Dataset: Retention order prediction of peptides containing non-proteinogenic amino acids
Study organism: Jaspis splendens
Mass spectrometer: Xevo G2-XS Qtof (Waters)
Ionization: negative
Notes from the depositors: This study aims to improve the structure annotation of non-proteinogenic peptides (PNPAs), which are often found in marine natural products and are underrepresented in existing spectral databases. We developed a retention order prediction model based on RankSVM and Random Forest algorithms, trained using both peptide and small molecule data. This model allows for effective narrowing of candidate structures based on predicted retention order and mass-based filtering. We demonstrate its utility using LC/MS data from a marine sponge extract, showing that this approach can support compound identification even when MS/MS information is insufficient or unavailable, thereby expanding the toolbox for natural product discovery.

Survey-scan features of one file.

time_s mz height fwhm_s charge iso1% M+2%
327 273.052 2.9e2 2 - - -
327 332.054 2.6e2 1 - - -
327 180.000 6.0e2 1 - - -
327 208.000 5.7e2 1 - - -
327 635.066 6.2e2 1 1 44 -
327 170.017 5.3e2 1 - - -
327 605.099 5.1e2 1 - - -
327 332.049 3.9e2 2 - - -
327 651.056 3.8e2 0 - - -
327 287.033 3.3e2 1 - - -
327 180.009 3.0e2 1 - - -
327 209.006 2.8e2 2 - - -
327 958.043 6.5e2 1 - - -
327 437.049 4.7e2 1 - - -
327 152.011 3.5e2 1 - - -
327 633.051 3.0e2 1 - - -
327 905.125 2.8e2 1 - - -
327 671.993 2.7e2 1 - - -
327 957.054 4.5e2 1 - - -
327 471.055 3.4e2 2 - - -
328 116.928 6.7e2 2 - - -
328 358.062 3.9e2 1 - - -
328 304.045 5.8e2 1 - - -
328 974.037 5.7e2 1 - - -
328 615.040 5.4e2 2 1 42 -
328 437.057 4.3e2 1 - - -
328 416.957 3.6e2 1 1 36 -
328 956.022 3.3e2 2 - - -
328 107.013 3.1e2 1 - - -
328 349.019 2.7e2 1 - - -
328 656.015 5.8e2 1 - - -
328 959.040 5.2e2 1 - - -
328 602.064 4.4e2 1 - - -
328 229.015 2.6e2 2 - - -
328 906.145 2.6e2 1 - - -
328 437.065 4.9e2 1 - - -
328 453.065 3.3e2 1 - - -
328 618.073 3.1e2 1 - - -
328 400.963 2.8e2 1 - - -
328 905.103 3.4e2 1 - - -
328 316.030 3.0e2 1 - - -
328 602.073 6.4e2 2 - - -
328 905.131 5.5e2 1 - - -
328 903.113 3.7e2 2 - - -
328 617.045 5.4e2 1 - - -
328 255.027 4.9e2 3 - - -
328 198.015 3.4e2 1 - - -
329 620.077 6.3e2 1 - - -
329 358.069 7.4e2 1 - - -
329 605.087 6.5e2 2 - - -
329 633.061 5.2e2 1 - - -
329 657.011 4.9e2 1 - - -
329 181.013 5.9e2 1 - - -
329 958.016 5.1e2 1 - - -
329 349.027 4.3e2 1 - - -
329 334.038 3.4e2 1 - - -
329 636.096 3.0e2 1 - - -
329 335.045 3.1e2 1 - - -
329 272.034 2.6e2 1 - - -
329 116.931 6.6e2 0 - - -
329 287.027 4.1e2 1 - - -
329 616.053 3.5e2 3 - - -
329 621.101 2.6e2 1 - - -
329 153.017 6.4e2 2 - - -
329 633.055 5.0e2 1 - - -
329 272.025 4.3e2 1 - - -
329 416.956 4.1e2 2 - - -
329 956.046 3.4e2 1 - - -
329 656.984 3.0e2 1 1 54 -
329 618.059 3.0e2 1 - - -
329 618.084 2.9e2 1 - - -
329 107.015 2.7e2 2 - - -
329 437.064 4.5e2 2 - - -
329 209.004 3.7e2 1 - - -
329 471.068 3.6e2 0 - - -
329 335.040 3.5e2 1 - - -
329 974.046 3.5e2 1 1 72 -
329 673.004 3.2e2 1 - - -
329 289.035 3.1e2 2 - - -
329 334.028 3.1e2 1 - - -
329 437.050 4.9e2 1 - - -
329 100.933 4.5e2 2 - - -
329 398.945 3.6e2 1 - - -
329 153.028 3.4e2 1 - - -
329 973.019 3.0e2 2 - - -
329 314.007 2.9e2 1 - - -
330 655.979 6.7e2 2 - - -
330 181.016 6.2e2 1 - - -
330 671.986 4.7e2 2 - - -
330 335.034 3.1e2 2 - - -
330 974.022 3.1e2 2 - - -
330 170.014 3.3e2 2 - - -
330 107.013 3.2e2 1 - - -
330 208.013 2.6e2 1 - - -
330 602.073 3.9e2 2 - - -
330 487.060 4.8e2 1 - - -
330 956.009 3.4e2 1 - - -
330 636.086 3.2e2 1 - - -
330 453.058 3.1e2 1 - - -
330 198.017 3.0e2 1 - - -
330 287.021 4.6e2 1 - - -
330 152.007 3.8e2 1 - - -
330 331.052 3.8e2 1 - - -
330 109.030 6.9e2 4 - - -
330 959.032 4.6e2 1 - - -
330 957.020 3.2e2 1 - - -
330 181.012 6.5e2 1 - - -
330 170.023 5.2e2 1 - - -
330 349.018 3.9e2 1 - - -
330 620.097 3.2e2 1 - - -
331 672.991 3.0e2 4 - - -
331 471.060 2.9e2 1 - - -
331 107.016 4.2e2 1 - - -
331 620.083 3.8e2 1 - - -
331 272.037 3.2e2 1 - - -
331 616.070 2.6e2 1 - - -
331 259.029 3.0e2 1 - - -
331 289.031 2.7e2 1 - - -
331 655.995 7.5e2 1 - - -
331 170.018 6.1e2 2 - - -
331 116.934 3.6e2 1 - - -
331 671.991 3.0e2 1 - - -
331 651.077 5.3e2 0 - - -
331 416.961 4.2e2 1 - - -
331 125.025 2.6e2 1 - - -
331 657.032 2.6e2 1 - - -
331 601.059 6.8e2 1 - - -
331 287.019 4.9e2 2 - - -
331 400.963 3.9e2 2 - - -
331 635.082 6.3e2 1 1 13 -
331 615.057 4.1e2 1 - - -
331 399.955 3.1e2 1 - - -
332 601.068 4.7e2 1 - - -
332 601.085 3.3e2 1 - - -
332 209.009 4.9e2 2 1 17 -
332 315.036 3.4e2 1 - - -
332 181.011 3.0e2 1 - - -
332 273.045 3.0e2 1 - - -
332 604.090 5.9e2 1 - - -
332 100.935 3.4e2 3 - - -
332 180.002 6.0e2 1 - - -
332 619.086 4.8e2 1 - - -
332 289.039 4.0e2 1 - - -
332 635.074 3.8e2 1 - - -
332 316.024 3.8e2 1 - - -
332 445.959 3.3e2 1 - - -
332 303.015 2.9e2 1 - - -
332 445.968 3.1e2 1 - - -
332 181.019 2.7e2 1 - - -
332 957.024 2.6e2 1 - - -
333 657.006 3.8e2 1 - - -
333 254.060 3.7e2 1 - - -
333 655.982 3.0e2 1 - - -
333 254.052 2.7e2 2 - - -
333 163.007 3.0e2 1 - - -
333 565.107 5.1e2 2 - - -
333 207.998 4.6e2 2 - - -
333 152.010 3.9e2 1 - - -
333 271.022 4.2e2 1 - - -
333 225.032 3.7e2 1 - - -
333 416.955 3.0e2 1 - - -
334 181.015 3.4e2 2 - - -
334 400.969 3.0e2 1 - - -
334 285.080 2.8e2 1 - - -
334 170.026 2.8e2 1 - - -
334 271.025 4.0e2 3 - - -
334 300.018 6.9e2 1 - - -
334 303.052 6.4e2 1 - - -
334 333.022 6.4e2 1 - - -
335 603.097 2.9e2 1 - - -
335 445.958 3.8e2 2 1 35 -
335 318.046 5.4e2 0 - - -
335 603.075 3.1e2 1 1 50 -
336 191.001 5.0e2 1 - - -
336 253.061 7.2e2 1 - - -
336 163.001 2.7e2 1 - - -
336 116.933 3.8e2 2 - - -
336 254.060 2.7e2 1 - - -
336 109.029 3.0e2 1 - - -
336 116.927 5.5e2 2 - - -
337 190.999 3.7e2 2 - - -
337 151.003 6.0e2 1 - - -
337 651.099 3.7e2 1 - - -
337 315.021 3.7e2 1 - - -
337 300.022 6.4e2 1 - - -
337 651.118 3.2e2 1 - - -
338 173.120 3.0e2 1 - - -
338 191.005 2.8e2 1 - - -
338 595.339 2.6e2 1 - - -
338 400.956 3.0e2 4 - - -
339 315.015 3.0e2 2 - - -
339 333.022 2.8e2 1 - - -
339 254.058 3.0e2 2 - - -
339 116.929 4.7e2 2 - - -
339 709.091 4.6e2 1 - - -
340 197.008 2.7e2 2 - - -
340 300.030 6.4e2 2 - - -
340 303.041 5.3e2 1 - - -
340 206.993 5.7e2 1 1 21 -
340 179.004 5.6e2 1 - - -
